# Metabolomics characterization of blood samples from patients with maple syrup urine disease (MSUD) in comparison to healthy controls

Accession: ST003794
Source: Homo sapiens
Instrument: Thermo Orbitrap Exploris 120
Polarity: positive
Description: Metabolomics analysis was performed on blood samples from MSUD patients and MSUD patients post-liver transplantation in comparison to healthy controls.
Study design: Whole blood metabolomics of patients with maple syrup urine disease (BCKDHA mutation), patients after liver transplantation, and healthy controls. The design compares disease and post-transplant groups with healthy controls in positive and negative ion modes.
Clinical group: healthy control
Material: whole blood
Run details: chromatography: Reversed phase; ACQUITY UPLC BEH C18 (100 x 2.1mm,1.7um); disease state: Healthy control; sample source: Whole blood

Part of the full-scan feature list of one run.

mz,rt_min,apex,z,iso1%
472.5764,0.51,4.0e5,-,-
434.6366,0.51,4.0e5,-,-
364.6983,0.51,3.8e5,-,-
382.6697,0.51,3.6e5,-,-
530.5351,0.51,3.5e5,-,-
514.5609,0.51,3.4e5,-,-
356.8766,0.51,3.3e5,-,-
398.6437,0.51,3.2e5,-,-
586.4963,0.51,2.9e5,-,-
498.5872,0.51,2.8e5,-,-
306.7870,0.51,2.8e5,-,-
570.5223,0.51,2.8e5,-,-
142.0475,0.51,2.7e5,-,-
330.7663,0.51,2.5e5,-,-
340.9024,0.51,2.5e5,-,-
275.8661,0.51,2.5e5,-,-
466.5845,0.51,2.5e5,-,-
360.7041,0.51,2.5e5,-,-
410.6231,0.51,2.4e5,-,-
246.9170,0.51,2.4e5,-,-
430.8090,0.51,2.0e5,-,-
308.7842,0.51,2.0e5,-,-
176.8940,0.51,1.9e5,-,-
190.8230,0.51,1.9e5,-,-
253.9357,0.51,1.8e5,-,-
290.8132,0.51,1.7e5,-,-
232.8073,0.51,1.7e5,-,-
340.6854,0.51,1.7e5,-,-
402.7014,0.51,1.7e5,-,-
462.6574,0.51,1.7e5,-,-
418.6627,0.51,1.6e5,-,-
172.0006,0.51,1.6e5,-,-
139.9148,0.51,1.6e5,-,-
212.8392,0.51,1.5e5,-,-
379.8426,0.51,1.5e5,-,-
372.8507,0.51,1.4e5,-,-
105.1042,0.51,1.4e5,-,-
173.0920,0.51,1.4e5,-,-
536.5901,0.51,1.3e5,-,-
292.8103,0.51,1.3e5,-,-
412.6207,0.51,1.3e5,-,-
143.9881,0.51,1.2e5,-,-
223.9721,0.51,1.0e6,-,-
276.9851,0.51,7.2e5,-,-
186.0163,0.51,5.9e5,-,-
245.9541,0.51,5.9e5,-,-
261.0112,0.51,5.4e5,-,-
319.8866,0.51,4.4e5,-,-
350.9177,0.51,4.0e5,-,-
221.0421,0.51,4.0e5,-,-
334.9438,0.51,3.8e5,-,-
303.9127,0.51,3.7e5,-,-
229.9801,0.51,3.5e5,-,-
261.9280,0.51,3.4e5,-,-
352.9149,0.51,3.0e5,-,-
257.0033,0.51,2.7e5,-,-
366.8916,0.51,2.7e5,-,-
336.9410,0.51,2.7e5,-,-
278.9821,0.51,2.6e5,-,-
272.9772,0.51,2.5e5,-,-
410.8733,0.51,2.5e5,-,-
368.8889,0.51,2.4e5,-,-
399.0898,0.51,2.2e5,-,-
377.8452,0.51,2.1e5,-,-
408.8765,0.51,1.8e5,-,-
263.0082,0.51,1.7e5,-,-
287.9387,0.51,1.5e5,-,-
281.9307,0.51,1.4e5,-,-
254.0189,0.51,1.3e5,-,-
207.9982,0.52,1.0e6,-,-
205.0681,0.52,3.0e5,-,-
192.0243,0.52,2.6e5,-,-
236.0408,0.52,2.0e5,-,-
230.9431,0.52,1.9e5,-,-
342.9469,0.52,1.5e5,-,-
208.9612,0.52,1.3e5,-,-
170.0423,0.52,1.1e6,-,-
180.0865,0.52,7.5e5,-,-
198.0849,0.52,7.2e5,-,-
338.9853,0.52,6.1e5,-,-
323.0113,0.52,4.0e5,-,-
189.1345,0.52,3.2e5,-,-
152.0318,0.52,3.2e5,-,-
192.9873,0.52,2.4e5,-,-
263.0737,0.52,2.0e5,-,-
294.8549,0.52,1.9e5,-,-
298.9928,0.52,1.8e5,-,-
204.0091,0.52,1.2e5,-,-
133.0609,0.53,1.4e6,-,-
106.0501,0.53,1.1e6,-,-
176.1393,0.53,6.5e5,-,-
184.0733,0.53,6.3e5,-,-
256.1027,0.53,4.4e5,-,-
76.0392,0.53,3.6e5,-,-
88.0394,0.53,2.0e5,-,-
243.0377,0.53,1.7e5,-,-
289.0918,0.53,1.6e5,-,-
319.1611,0.53,1.2e5,-,-
294.0033,0.53,1.2e5,-,-
362.9852,0.53,1.1e5,-,-
283.0190,0.53,1.1e5,-,-
102.0552,0.53,7.7e5,-,-
270.1183,0.53,5.1e5,-,-
177.0869,0.53,3.6e5,-,-
76.0757,0.53,3.1e5,-,-
260.0529,0.53,2.7e5,-,-
74.0600,0.53,2.6e5,-,-
191.0662,0.53,2.3e5,-,-
116.0344,0.53,1.5e5,-,-
277.1758,0.53,1.4e5,-,-
85.0285,0.53,1.4e6,1,5
193.1546,0.53,1.2e6,1,9
127.0391,0.53,1.1e6,-,-
166.0532,0.53,9.9e5,1,7
223.0924,0.53,9.4e5,1,8
97.0286,0.53,8.0e5,-,-
146.0812,0.53,7.0e5,-,-
241.1030,0.53,6.2e5,-,-
225.0158,0.53,5.7e5,-,-
132.0657,0.53,4.6e5,-,-
84.0445,0.53,4.2e5,-,-
103.0392,0.53,4.1e5,-,-
117.0661,0.53,3.3e5,-,-
179.0549,0.53,2.8e5,-,-
308.1089,0.53,2.5e5,-,-
252.1077,0.53,2.3e5,-,-
183.0862,0.53,2.3e5,-,-
109.0286,0.53,1.9e5,-,-
144.1020,0.53,1.9e5,-,-
290.0758,0.53,1.7e5,-,-
115.0390,0.53,1.6e5,-,-
309.1293,0.53,1.6e5,-,-
174.0872,0.53,1.4e5,-,-
290.1459,0.53,1.2e5,-,-
173.0208,0.53,1.1e5,-,-
349.2081,0.53,1.1e5,-,-
336.1400,0.53,1.0e5,-,-
180.0866,0.54,1.4e6,1,6
212.0430,0.54,4.7e5,-,-
171.0053,0.54,3.7e5,-,-
243.0265,0.54,2.9e5,-,-
260.1353,0.54,2.3e5,-,-
119.0839,0.54,1.8e5,-,-
115.0868,0.54,1.7e5,-,-
182.0481,0.54,1.6e5,-,-
262.1398,0.54,1.4e5,-,-
102.0916,0.54,1.4e5,-,-
343.1235,0.54,1.4e5,-,-
342.1395,0.54,1.3e5,-,-
378.9592,0.54,1.3e5,-,-
414.0455,0.54,1.2e5,-,-
113.0711,0.54,1.1e5,-,-
278.0981,0.54,1.0e5,-,-
273.1556,0.54,9.8e4,-,-
132.1019,0.54,2.4e5,-,-
144.0656,0.54,1.9e5,-,-
94.0653,0.55,1.4e6,-,-
138.0550,0.55,1.0e6,-,-
159.0513,0.55,3.2e5,-,-
432.1713,0.55,2.1e5,-,-
447.0676,0.55,2.0e5,-,-
262.1033,0.55,1.9e5,-,-
340.0808,0.55,1.5e5,-,-
290.0984,0.55,1.5e5,-,-
277.0320,0.55,1.4e5,-,-
361.2220,0.55,1.1e5,-,-
104.0708,0.55,1.5e6,-,-
381.0794,0.55,6.2e5,1,17
490.1767,0.55,3.1e5,-,-
167.1542,0.55,2.2e5,-,-
441.1006,0.55,1.7e5,-,-
338.0653,0.55,1.7e5,-,-
168.9896,0.55,1.6e5,-,-
462.1819,0.55,1.4e5,-,-
385.1452,0.55,1.0e5,-,-
278.0807,0.55,1.0e5,-,-
365.1054,0.56,5.9e5,1,15
294.0953,0.56,5.3e5,-,-
187.0002,0.56,4.4e5,-,-
317.0558,0.56,4.2e5,1,15
265.0231,0.56,2.6e5,-,-
356.0758,0.56,2.2e5,-,-
403.1559,0.56,2.2e5,-,-
489.1147,0.56,2.1e5,-,-
347.1673,0.56,1.9e5,-,-
476.1611,0.56,1.8e5,-,-
423.0900,0.56,1.5e5,-,-
167.0485,0.56,1.4e5,-,-
245.0610,0.56,1.4e5,-,-
374.0418,0.56,1.4e5,-,-
284.0800,0.56,1.3e5,-,-
115.0392,0.56,1.2e5,-,-
282.9960,0.56,1.0e5,-,-
360.1500,0.56,1.3e6,1,12
263.0875,0.56,7.8e5,1,13
117.0548,0.56,4.2e5,-,-
170.0326,0.56,2.9e5,-,-
310.1133,0.56,2.7e5,-,-
245.1356,0.56,2.4e5,-,-
250.1528,0.56,2.0e5,-,-
154.0587,0.56,1.9e5,-,-
446.1871,0.56,1.5e5,-,-
323.1450,0.57,6.2e5,1,15
291.1666,0.57,2.6e5,-,-
406.0418,0.57,2.3e5,-,-
493.0628,0.57,1.5e5,-,-
353.0359,0.57,1.5e5,-,-
205.0819,0.57,6.4e5,-,-
129.0660,0.57,6.2e5,-,-
406.1568,0.57,2.2e5,-,-
526.0730,0.57,1.9e5,-,-
273.0485,0.57,1.4e5,-,-
113.0235,0.57,1.3e5,-,-
319.1252,0.57,1.3e5,-,-
93.0548,0.57,9.6e4,-,-
188.1028,0.57,7.8e5,-,-
381.9861,0.57,7.7e5,-,-
477.0791,0.57,5.0e5,-,-
269.1245,0.57,3.5e5,-,-
383.9652,0.57,2.9e5,-,-
302.0191,0.57,2.8e5,-,-
383.9830,0.57,2.7e5,-,-
688.1258,0.57,2.1e5,-,-
608.1489,0.57,2.1e5,-,-
513.0559,0.57,1.8e5,-,-
257.0744,0.57,1.5e5,-,-
276.1552,0.57,1.2e5,-,-
691.0121,0.57,1.0e5,-,-
449.0730,0.57,9.4e4,-,-
133.0738,0.58,1.2e6,-,-
204.0866,0.58,8.9e5,-,-
186.0761,0.58,4.4e5,-,-
443.9863,0.58,4.0e5,-,-
769.1699,0.58,4.0e5,-,-
461.0727,0.58,3.2e5,-,-
242.1135,0.58,3.0e5,-,-
87.0442,0.58,2.2e5,-,-
162.0761,0.58,1.9e5,-,-
306.0930,0.58,1.9e5,-,-
88.0393,0.58,9.6e4,-,-
349.0176,0.58,1.1e6,-,-
286.1030,0.58,2.8e5,-,-
405.0094,0.58,2.6e5,-,-
736.0772,0.58,1.7e5,-,-
716.2587,0.58,1.5e5,-,-
753.1636,0.58,1.2e5,-,-
193.0706,0.58,1.2e5,-,-
128.9044,0.58,1.1e5,-,-
615.2351,0.58,9.8e4,-,-
629.1530,0.58,9.5e4,-,-
344.0140,0.59,4.7e5,1,14
69.0334,0.59,3.2e5,-,-
189.1234,0.59,2.9e5,-,-
143.0340,0.59,2.0e5,-,-
458.1868,0.59,1.7e5,-,-
345.1059,0.59,1.6e5,-,-
187.0713,0.59,1.2e5,-,-
168.0655,0.59,1.1e5,-,-
607.1714,0.59,1.1e5,-,-
930.1911,0.59,4.8e5,-,-
129.0548,0.59,4.3e5,-,-
191.1026,0.59,3.9e5,-,-
641.1088,0.59,3.4e5,-,-
187.0576,0.59,2.7e5,-,-
674.0773,0.59,2.5e5,-,-
623.1357,0.59,2.5e5,-,-
263.0525,0.59,2.4e5,-,-
231.1340,0.59,2.4e5,-,-
337.1604,0.59,2.3e5,-,-
255.0379,0.59,1.6e5,-,-
482.1983,0.59,1.6e5,-,-
708.2561,0.59,1.2e5,-,-
165.0757,0.59,1.1e5,-,-
244.0791,0.59,1.0e5,-,-
870.3089,0.59,9.9e4,-,-
351.0130,0.60,5.0e5,-,-
99.0443,0.60,3.2e5,-,-
369.3516,0.60,3.0e5,-,-
171.1492,0.60,2.8e5,-,-
585.1891,0.60,2.7e5,-,-
348.0139,0.60,1.8e5,-,-
238.0921,0.60,1.7e5,-,-
636.1053,0.60,1.3e5,-,-
248.0867,0.60,1.2e5,-,-
86.0602,0.60,1.2e5,-,-
190.0903,0.60,9.9e4,-,-
384.1499,0.60,3.7e5,-,-
182.1023,0.60,2.4e5,-,-
515.2197,0.60,2.1e5,-,-
276.1188,0.60,1.6e5,-,-
73.5255,0.60,1.3e5,-,-
264.1189,0.60,1.3e5,-,-
527.1829,0.60,1.2e5,-,-
214.1186,0.61,7.1e5,-,-
272.1064,0.61,4.6e5,-,-
575.0983,0.61,3.6e5,1,25
239.0639,0.61,3.1e5,-,-
315.0679,0.61,2.7e5,-,-
427.0951,0.61,2.4e5,-,-
73.2741,0.61,2.2e5,-,-
171.0764,0.61,2.1e5,-,-
931.1942,0.61,1.9e5,-,-
192.1230,0.61,1.8e5,-,-
224.0632,0.61,1.7e5,-,-
189.1063,0.61,1.5e5,-,-
603.1537,0.61,1.0e5,-,-
73.2748,0.61,9.9e5,-,-
394.9833,0.61,9.3e5,-,-
361.1653,0.61,9.1e5,1,16
130.0864,0.61,7.7e5,-,-
350.0154,0.61,6.9e5,-,-
649.0989,0.61,6.0e5,1,31
332.1450,0.61,3.2e5,-,-
584.1005,0.61,3.0e5,-,-
562.0841,0.61,2.8e5,-,-
116.0742,0.61,2.3e5,-,-
388.1546,0.61,2.3e5,-,-
247.1400,0.61,2.0e5,-,-
222.0972,0.61,2.0e5,-,-
342.0151,0.61,2.0e5,-,-
283.2631,0.61,2.0e5,-,-
676.2410,0.61,1.6e5,-,-
161.0920,0.61,1.4e5,-,-
218.0789,0.61,1.3e5,-,-
136.0229,0.61,1.2e5,-,-
370.1708,0.61,1.2e5,-,-
370.3549,0.61,1.1e5,-,-
178.0710,0.61,1.1e5,-,-
231.0955,0.61,9.9e4,-,-
186.1059,0.62,1.2e6,-,-
219.0976,0.62,4.4e5,-,-
522.1870,0.62,3.9e5,-,-
459.1843,0.62,2.8e5,-,-
229.1295,0.62,2.8e5,-,-
231.0928,0.62,2.1e5,-,-
190.1186,0.62,1.7e5,-,-
523.2070,0.62,1.4e5,-,-
145.0990,0.62,1.4e5,-,-
308.0911,0.62,1.3e5,-,-
642.1080,0.62,1.2e5,-,-
371.1012,0.62,1.2e5,-,-
111.0442,0.62,9.6e4,-,-
647.1024,0.62,1.1e6,-,-
188.1155,0.62,4.5e5,-,-
287.1969,0.62,4.3e5,1,21
214.0512,0.62,3.4e5,-,-
544.1684,0.62,3.1e5,-,-
347.0175,0.62,2.7e5,-,-
102.0554,0.62,2.0e5,-,-
560.1427,0.62,1.0e5,-,-
296.1053,0.62,6.1e5,-,-
518.2959,0.62,3.9e5,1,41
132.0658,0.62,3.2e5,-,-
396.9809,0.62,2.2e5,-,-
586.0968,0.62,1.8e5,-,-
148.0968,0.62,1.7e5,-,-
395.9859,0.62,1.4e5,-,-
392.9676,0.62,1.4e5,-,-
452.9885,0.62,1.2e5,-,-
73.5255,0.62,1.2e5,-,-
608.0894,0.62,1.1e5,-,-
522.2033,0.63,4.6e5,-,-
797.2675,0.63,3.4e5,1,44
130.1592,0.63,3.0e5,-,-
252.0776,0.63,2.2e5,-,-
238.0381,0.63,1.8e5,-,-
268.0518,0.63,1.7e5,-,-
462.1945,0.63,1.7e5,-,-
136.0427,0.63,1.7e5,-,-
274.0921,0.63,1.2e6,1,15
293.0807,0.63,5.3e5,-,-
274.1030,0.63,2.8e5,-,-
648.1057,0.63,2.4e5,-,-
527.1585,0.63,1.8e5,-,-
499.2137,0.63,1.6e5,-,-
83.0856,0.63,1.5e5,-,-
376.9933,0.63,1.3e5,-,-
245.0769,0.63,1.2e5,-,-
700.0139,0.63,1.1e5,-,-
939.1937,0.63,1.1e5,-,-
244.1114,0.64,1.4e6,1,12
387.1511,0.64,1.3e6,-,-
247.0925,0.64,6.2e5,1,15
231.6008,0.64,5.4e5,2,32
331.0452,0.64,5.2e5,-,-
119.0163,0.64,4.6e5,-,-
293.0746,0.64,3.6e5,-,-
296.0469,0.64,3.5e5,-,-
293.1248,0.64,3.3e5,-,-
487.1657,0.64,1.3e5,-,-
429.0219,0.64,1.2e5,-,-
146.1086,0.64,1.1e5,-,-
224.1129,0.64,1.1e5,-,-
104.1072,0.64,1.0e5,-,-
376.1171,0.64,2.1e5,-,-
200.1216,0.64,1.5e5,-,-
314.0845,0.64,1.2e5,-,-
660.0826,0.64,1.2e5,-,-
315.0903,0.64,1.2e5,-,-
676.0743,0.64,9.5e4,-,-
